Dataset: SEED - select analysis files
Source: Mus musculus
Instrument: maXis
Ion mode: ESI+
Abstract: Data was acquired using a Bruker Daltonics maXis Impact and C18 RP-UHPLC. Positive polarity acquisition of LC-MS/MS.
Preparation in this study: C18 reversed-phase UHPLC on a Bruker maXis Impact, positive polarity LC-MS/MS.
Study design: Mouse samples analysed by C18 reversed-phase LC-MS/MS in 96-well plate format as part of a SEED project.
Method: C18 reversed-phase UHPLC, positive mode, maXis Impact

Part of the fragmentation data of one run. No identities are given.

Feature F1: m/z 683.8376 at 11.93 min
#1 [175.1366,32%]
#2 [226.9535,36%]
#3 [313.2034,32%]
#4 [380.2475,57%]
#5 [389.2533,68%]
#6 [409.2698,59%]
#7 [429.2899,35%]
#8 [438.2915,62%]
#9 [447.2937,58%]
#10 [467.3083,67%]
#11 [467.8127,51%]
#12 [496.3321,41%]
#13 [505.3409,89%]
#14 [525.3506,37%]
#15 [525.8642,33%]
#16 [563.3829,100%]
#17 [621.4271,45%]
#18 [679.4695,50%]

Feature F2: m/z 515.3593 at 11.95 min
#1 [90.9792,9%]
#2 [107.9665,11%]
#3 [158.9671,19%]
#4 [175.0363,10%]
#5 [176.0651,4%]
#6 [226.9538,15%]
#7 [513.4152,4%]
#8 [515.3589,100%]

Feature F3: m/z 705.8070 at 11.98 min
#1 [87.0455,21%]
#2 [90.9785,6%]
#3 [158.9654,16%]
#4 [200.1224,4%]
#5 [203.1289,8%]
#6 [226.9220,4%]
#7 [226.9546,70%]
#8 [227.9585,5%]
#9 [294.9384,4%]
#10 [341.1927,5%]
#11 [362.9321,9%]
#12 [417.2507,4%]
#13 [686.8085,19%]
#14 [687.1423,20%]
#15 [687.4691,5%]
#16 [687.8082,5%]
#17 [690.8090,5%]
#18 [705.8032,100%]

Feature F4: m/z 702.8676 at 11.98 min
#1 [87.0440,23%]
#2 [90.9767,9%]
#3 [158.9646,21%]
#4 [200.1240,5%]
#5 [203.1305,8%]
#6 [226.9530,100%]
#7 [261.1732,4%]
#8 [294.9422,12%]
#9 [319.2154,6%]
#10 [341.1966,4%]
#11 [362.9295,9%]
#12 [568.3795,4%]
#13 [669.4386,4%]
#14 [690.4700,7%]
#15 [690.8072,5%]
#16 [699.4494,9%]

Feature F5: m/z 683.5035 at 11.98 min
#1 [87.0485,48%]
#2 [175.1354,41%]
#3 [186.1266,47%]
#4 [226.9557,54%]
#5 [313.2023,55%]
#6 [380.2532,43%]
#7 [389.2506,52%]
#8 [409.2677,65%]
#9 [438.2882,48%]
#10 [438.7960,74%]
#11 [447.3000,52%]
#12 [467.3151,79%]
#13 [496.3341,68%]
#14 [505.3354,100%]
#15 [525.3605,42%]
#16 [563.3802,70%]
#17 [621.4200,71%]
#18 [680.4667,36%]

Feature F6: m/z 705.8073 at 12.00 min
#1 [87.0446,19%]
#2 [90.9758,6%]
#3 [158.9661,21%]
#4 [200.1257,6%]
#5 [203.1275,8%]
#6 [216.9234,5%]
#7 [226.9542,65%]
#8 [229.1432,5%]
#9 [362.9291,7%]
#10 [417.2476,5%]
#11 [430.9184,4%]
#12 [475.2896,5%]
#13 [686.8098,20%]
#14 [687.1458,19%]
#15 [687.4722,6%]
#16 [687.8109,6%]
#17 [690.1408,5%]
#18 [705.8079,100%]

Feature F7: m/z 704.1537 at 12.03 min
#1 [87.0450,22%]
#2 [90.9770,7%]
#3 [117.0915,5%]
#4 [158.9657,18%]
#5 [200.1267,4%]
#6 [203.1282,8%]
#7 [226.9537,100%]
#8 [362.9289,17%]
#9 [417.2499,6%]
#10 [430.9150,4%]
#11 [475.2903,5%]
#12 [649.4086,4%]
#13 [690.1398,6%]
#14 [690.4678,6%]
